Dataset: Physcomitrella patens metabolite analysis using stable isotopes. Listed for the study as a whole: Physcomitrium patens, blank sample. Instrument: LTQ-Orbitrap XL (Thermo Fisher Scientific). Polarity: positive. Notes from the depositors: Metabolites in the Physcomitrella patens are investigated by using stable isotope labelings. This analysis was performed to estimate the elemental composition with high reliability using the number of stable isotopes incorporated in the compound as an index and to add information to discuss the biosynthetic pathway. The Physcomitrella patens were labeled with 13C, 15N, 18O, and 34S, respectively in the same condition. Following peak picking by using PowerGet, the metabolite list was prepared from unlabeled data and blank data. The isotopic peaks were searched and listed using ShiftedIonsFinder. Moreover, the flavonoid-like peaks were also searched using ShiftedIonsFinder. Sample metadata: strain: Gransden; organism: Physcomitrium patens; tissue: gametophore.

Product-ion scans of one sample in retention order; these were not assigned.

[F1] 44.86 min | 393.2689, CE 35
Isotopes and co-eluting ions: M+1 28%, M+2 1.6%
[155.0216,23%],[209.2023,19%],[235.2817,17%],[251.2491,16%],[263.3143,14%],[265.2348,15%],[271.3115,15%],[273.2944,15%],[275.2408,16%],[277.2343,17%],[283.2584,15%],[284.2462,25%],[289.2201,15%],[291.2690,14%],[297.2656,27%],[299.2291,14%],[337.2756,29%],[355.3529,15%],[365.3264,22%],[373.2463,100%],[374.3659,39%],[375.2928,54%]

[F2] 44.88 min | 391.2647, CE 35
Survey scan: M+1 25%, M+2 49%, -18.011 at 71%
[149.0396,17%],[209.1474,10%],[233.2355,9%],[235.2513,10%],[237.2314,9%],[251.2424,12%],[263.2522,11%],[275.2215,9%],[277.2249,9%],[279.2529,10%],[281.2228,10%],[282.1976,17%],[291.2523,10%],[295.1737,18%],[299.1920,13%],[317.2937,11%],[335.1379,15%],[345.2498,10%],[355.1902,14%],[363.3218,14%],[373.2351,100%],[374.2713,15%]

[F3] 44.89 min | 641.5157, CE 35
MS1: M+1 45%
[269.2927,4%],[285.2995,6%],[287.2659,11%],[337.2524,9%],[339.2892,5%],[359.3472,4%],[361.3114,4%],[379.3825,3%],[445.4086,3%],[475.4960,3%],[491.4080,3%],[503.4037,6%],[515.5478,3%],[529.3427,3%],[531.4350,9%],[543.2725,5%],[549.4539,40%],[557.4733,7%],[567.4337,13%],[605.5951,5%],[623.4185,100%]

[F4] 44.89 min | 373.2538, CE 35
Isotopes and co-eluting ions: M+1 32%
[156.9967,26%],[171.1806,21%],[197.2431,21%],[199.1770,20%],[209.2647,20%],[211.2282,26%],[223.2420,20%],[235.0999,24%],[251.1733,33%],[253.2091,20%],[263.1785,44%],[265.2321,23%],[275.1931,25%],[277.1827,43%],[289.2584,22%],[314.3489,20%],[317.1597,37%],[329.2901,26%],[331.2788,23%],[345.3687,45%],[355.2361,100%],[357.0308,58%]

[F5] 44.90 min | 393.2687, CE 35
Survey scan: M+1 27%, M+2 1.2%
[155.0249,37%],[197.2164,18%],[209.2050,20%],[211.2401,15%],[235.2684,19%],[239.2597,17%],[251.1956,19%],[253.0826,16%],[263.3079,18%],[265.3067,17%],[271.2310,20%],[277.2931,24%],[284.2287,26%],[289.2897,16%],[297.3439,27%],[299.0892,22%],[337.0383,41%],[355.3873,15%],[365.3536,22%],[373.2061,100%],[374.3129,29%],[375.2674,71%]

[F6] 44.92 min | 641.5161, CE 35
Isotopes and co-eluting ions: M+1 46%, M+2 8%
[285.2245,7%],[287.2990,10%],[337.3287,8%],[339.3341,4%],[361.2625,3%],[367.3262,3%],[489.4734,3%],[491.4196,3%],[503.4707,4%],[529.3469,5%],[531.4824,9%],[543.4595,5%],[549.4272,43%],[557.5226,7%],[567.4459,9%],[605.5323,6%],[623.4561,100%]

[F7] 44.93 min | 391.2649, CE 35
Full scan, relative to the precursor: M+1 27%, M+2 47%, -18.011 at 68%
[148.9635,21%],[197.1006,11%],[209.1522,10%],[233.2169,9%],[235.1340,11%],[251.2036,11%],[263.2469,10%],[269.2626,9%],[279.3039,15%],[281.2121,12%],[282.2667,16%],[289.3293,9%],[293.2956,10%],[295.2653,16%],[299.2308,11%],[307.1761,10%],[317.1125,12%],[335.3053,14%],[345.2803,11%],[355.3235,10%],[363.2617,15%],[373.2740,100%]

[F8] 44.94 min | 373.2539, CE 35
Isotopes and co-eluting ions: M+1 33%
[157.1355,25%],[173.1908,20%],[197.0852,19%],[223.2013,20%],[235.2281,21%],[237.1833,17%],[251.2824,37%],[253.3197,21%],[263.1602,40%],[264.1862,19%],[265.3060,26%],[275.1845,26%],[277.1759,45%],[289.2176,34%],[299.1383,23%],[303.3120,22%],[314.3471,24%],[317.1119,35%],[331.3117,26%],[345.3663,34%],[355.2453,100%],[357.0970,100%]

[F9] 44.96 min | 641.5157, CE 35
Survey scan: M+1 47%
[269.2477,5%],[285.2698,6%],[287.2669,14%],[337.3499,9%],[339.2566,5%],[361.3914,3%],[451.4405,4%],[465.3525,3%],[475.3198,4%],[477.3690,3%],[489.3843,4%],[491.3631,3%],[503.3729,4%],[529.3420,4%],[531.5015,10%],[543.4536,5%],[549.4536,46%],[557.4946,10%],[567.5311,13%],[571.5766,3%],[605.5002,6%],[623.4914,100%]

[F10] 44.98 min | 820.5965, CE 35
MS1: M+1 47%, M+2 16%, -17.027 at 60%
[287.0006,7%],[337.3823,27%],[463.1308,6%],[499.6617,5%],[524.2732,7%],[527.3012,5%],[549.5551,14%],[551.3602,8%],[598.8232,8%],[613.1375,6%],[623.6707,16%],[632.1694,7%],[640.7715,14%],[641.4913,100%],[679.2190,6%],[760.2692,7%],[761.6580,16%],[783.9285,6%],[784.6680,24%],[785.4368,12%],[802.3636,50%],[803.0361,18%]

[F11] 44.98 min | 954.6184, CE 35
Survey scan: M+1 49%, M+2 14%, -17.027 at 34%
[335.3388,5%],[337.4147,4%],[517.4372,6%],[521.4752,6%],[595.3913,16%],[613.4666,100%],[658.1936,3%],[659.4404,18%],[660.6783,8%],[675.3011,4%],[703.4130,5%],[757.2548,14%],[774.7227,7%],[815.3746,3%],[881.4742,3%],[922.1046,4%],[936.5007,31%]

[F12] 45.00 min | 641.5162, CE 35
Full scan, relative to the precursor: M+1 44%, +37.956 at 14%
[267.2289,4%],[269.3247,5%],[285.3365,7%],[287.3055,10%],[337.2789,9%],[339.2366,4%],[359.2531,3%],[361.3776,4%],[445.4569,3%],[449.4078,3%],[489.5438,3%],[503.4037,4%],[529.5068,3%],[531.5279,12%],[543.3935,5%],[549.4217,37%],[557.4399,8%],[567.5475,14%],[605.4816,4%],[623.4848,100%]

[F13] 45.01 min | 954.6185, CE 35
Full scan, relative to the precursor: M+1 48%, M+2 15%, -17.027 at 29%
[491.3987,4%],[503.2874,4%],[557.7303,3%],[595.3711,25%],[613.3037,100%],[655.3036,3%],[659.5240,16%],[697.2878,8%],[698.3671,8%],[748.0322,4%],[756.9247,9%],[773.0790,4%],[778.4080,3%],[792.3218,6%],[793.5684,3%],[819.4839,3%],[873.1232,3%],[911.9044,3%],[918.3413,3%],[936.0911,8%]

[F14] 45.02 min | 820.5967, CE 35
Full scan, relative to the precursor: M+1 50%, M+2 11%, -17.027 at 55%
[286.0374,6%],[287.3135,6%],[337.3810,38%],[400.3223,7%],[413.8324,8%],[416.8416,6%],[509.3971,17%],[523.0324,15%],[549.4423,7%],[610.3981,6%],[623.0333,8%],[623.6674,12%],[641.5519,96%],[658.1354,15%],[662.9236,11%],[679.5231,31%],[697.4600,10%],[704.3854,6%],[760.7054,20%],[761.6751,16%],[784.4722,15%],[802.3929,100%]

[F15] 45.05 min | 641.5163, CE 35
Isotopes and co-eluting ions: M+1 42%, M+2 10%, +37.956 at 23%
[269.2665,4%],[285.3121,6%],[287.2317,10%],[337.3356,9%],[361.3428,4%],[463.3247,4%],[503.4622,4%],[515.4123,4%],[531.3963,10%],[543.5422,4%],[549.4570,40%],[557.4845,8%],[567.6193,10%],[595.4173,4%],[605.6040,5%],[623.4799,100%]

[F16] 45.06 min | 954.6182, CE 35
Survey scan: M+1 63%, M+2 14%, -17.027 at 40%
[317.3119,5%],[335.1870,5%],[385.9706,6%],[415.4197,4%],[503.7217,5%],[511.6821,6%],[595.4098,29%],[613.4148,100%],[633.0590,4%],[659.4658,47%],[675.3270,4%],[697.2617,9%],[698.6197,4%],[710.3348,9%],[757.2661,4%],[791.7921,14%],[792.4366,4%],[817.9971,5%],[873.1252,9%],[922.3266,6%],[935.5320,4%],[936.5193,10%]

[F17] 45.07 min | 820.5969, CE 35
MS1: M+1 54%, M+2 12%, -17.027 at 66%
[361.3728,10%],[469.1834,7%],[496.2064,6%],[509.3714,12%],[525.4115,7%],[536.8113,7%],[549.5045,10%],[567.5638,6%],[623.4211,28%],[637.9451,12%],[641.5712,100%],[679.0332,23%],[687.3227,6%],[707.8995,10%],[757.1306,15%],[761.3406,9%],[774.4619,6%],[784.7648,16%],[785.4806,15%],[788.3168,11%],[802.4538,68%],[803.4292,9%]

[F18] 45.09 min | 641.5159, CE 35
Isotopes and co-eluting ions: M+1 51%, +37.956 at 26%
[269.2690,5%],[285.3448,6%],[287.2490,10%],[337.2739,10%],[339.3716,5%],[465.5363,4%],[475.4450,4%],[477.4346,4%],[489.4854,5%],[491.5557,4%],[515.3461,4%],[529.5137,4%],[531.4246,9%],[543.4366,4%],[549.3832,41%],[557.4280,7%],[567.4458,11%],[605.5927,5%],[623.4719,100%]

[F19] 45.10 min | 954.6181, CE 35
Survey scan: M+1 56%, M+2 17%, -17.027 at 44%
[332.9873,4%],[359.3583,3%],[377.3273,3%],[383.3806,4%],[587.5593,4%],[595.4185,15%],[613.5547,100%],[659.4483,14%],[757.2335,8%],[792.3119,3%],[871.9073,4%],[909.7454,3%],[936.3192,19%],[937.4971,4%]

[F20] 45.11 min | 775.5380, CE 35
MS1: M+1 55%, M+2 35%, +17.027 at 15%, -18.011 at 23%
[309.3212,6%],[422.7552,4%],[427.8721,7%],[561.4478,7%],[567.2192,4%],[595.4391,16%],[599.1466,8%],[613.5541,100%],[626.1503,5%],[629.5712,10%],[633.9357,9%],[637.8096,4%],[655.4157,12%],[679.2812,8%],[697.4262,20%],[703.6690,8%],[717.7750,5%],[721.5059,25%],[738.9405,8%],[739.5617,20%],[744.9913,5%],[757.3823,66%]

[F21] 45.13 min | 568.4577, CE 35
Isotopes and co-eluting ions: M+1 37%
[368.3801,100%]

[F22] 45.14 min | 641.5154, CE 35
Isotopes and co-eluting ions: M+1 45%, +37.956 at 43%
[269.3347,4%],[285.2604,4%],[287.3185,10%],[337.2690,15%],[339.4185,5%],[361.2318,4%],[405.4084,3%],[445.4157,3%],[477.4312,3%],[489.2834,3%],[491.5306,4%],[503.4058,5%],[515.5337,4%],[529.4619,4%],[531.5093,11%],[543.4990,6%],[549.4650,42%],[557.4955,8%],[567.4260,11%],[605.4830,7%],[623.4888,100%]

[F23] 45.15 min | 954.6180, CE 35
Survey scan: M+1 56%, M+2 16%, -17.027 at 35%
[497.4944,4%],[595.4150,23%],[613.4111,100%],[648.6663,3%],[659.4797,24%],[660.3302,13%],[697.2993,5%],[721.3785,4%],[756.9830,4%],[791.6485,3%],[804.6464,3%],[812.5668,3%],[816.4908,3%],[935.6978,10%],[936.4520,5%]

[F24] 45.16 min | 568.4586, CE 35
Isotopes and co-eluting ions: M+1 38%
[311.3813,10%],[368.3893,100%],[369.3804,21%]

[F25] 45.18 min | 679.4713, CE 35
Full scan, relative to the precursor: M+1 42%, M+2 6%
[357.2722,10%],[367.4255,9%],[377.4485,9%],[419.1819,8%],[422.4824,37%],[423.2606,41%],[478.3041,10%],[479.6723,8%],[495.4924,10%],[496.4649,10%],[497.5464,36%],[517.4706,23%],[577.6555,9%],[579.6359,9%],[581.2570,12%],[587.8741,13%],[592.1426,16%],[623.3383,14%],[643.5063,9%],[647.2049,15%],[660.9544,100%],[661.6341,44%]

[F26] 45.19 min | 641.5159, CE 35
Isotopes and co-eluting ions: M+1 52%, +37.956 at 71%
[285.2877,6%],[287.3356,10%],[337.2353,10%],[361.2502,6%],[365.3649,3%],[445.3613,3%],[447.3240,3%],[473.3663,3%],[477.3965,4%],[503.3929,4%],[511.4056,3%],[515.4250,3%],[529.3945,3%],[531.5482,11%],[543.3934,3%],[549.4534,43%],[557.3943,8%],[567.5192,10%],[605.4731,5%],[623.4396,100%],[624.1938,3%]

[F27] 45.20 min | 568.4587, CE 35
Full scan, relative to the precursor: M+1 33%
[311.3449,10%],[368.4023,100%],[369.4281,21%]

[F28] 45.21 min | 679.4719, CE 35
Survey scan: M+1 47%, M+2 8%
[265.2858,11%],[339.2678,15%],[349.3834,10%],[367.1454,11%],[422.3130,40%],[423.2876,50%],[441.2933,8%],[457.4151,9%],[478.2800,18%],[479.5607,15%],[496.5367,12%],[497.3684,54%],[529.4496,10%],[587.3187,8%],[597.4825,12%],[619.4343,16%],[631.2840,11%],[632.3116,9%],[643.2919,12%],[647.2969,12%],[660.3480,60%],[661.4874,100%]

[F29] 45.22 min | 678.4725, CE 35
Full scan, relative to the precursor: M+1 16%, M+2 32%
[319.3713,13%],[417.6614,9%],[422.3167,51%],[435.3275,8%],[440.0211,11%],[478.3891,29%],[495.5256,18%],[496.3651,44%],[516.1918,35%],[528.3483,13%],[536.5301,10%],[538.5308,9%],[567.2977,9%],[577.3790,12%],[603.6937,18%],[624.7494,11%],[641.4987,12%],[642.4629,12%],[643.5950,26%],[648.4710,12%],[659.2427,52%],[660.3555,100%]

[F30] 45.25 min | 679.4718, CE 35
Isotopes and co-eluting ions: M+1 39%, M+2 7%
[225.1556,11%],[293.3182,12%],[311.3304,13%],[371.2433,11%],[422.3879,23%],[423.3463,33%],[441.2966,28%],[479.4108,15%],[495.8251,22%],[496.7062,42%],[497.4769,32%],[517.3315,42%],[537.4852,11%],[563.5073,12%],[577.5696,11%],[581.8758,20%],[593.0289,16%],[625.3394,19%],[643.5446,22%],[647.3349,12%],[660.0675,19%],[661.3469,100%]
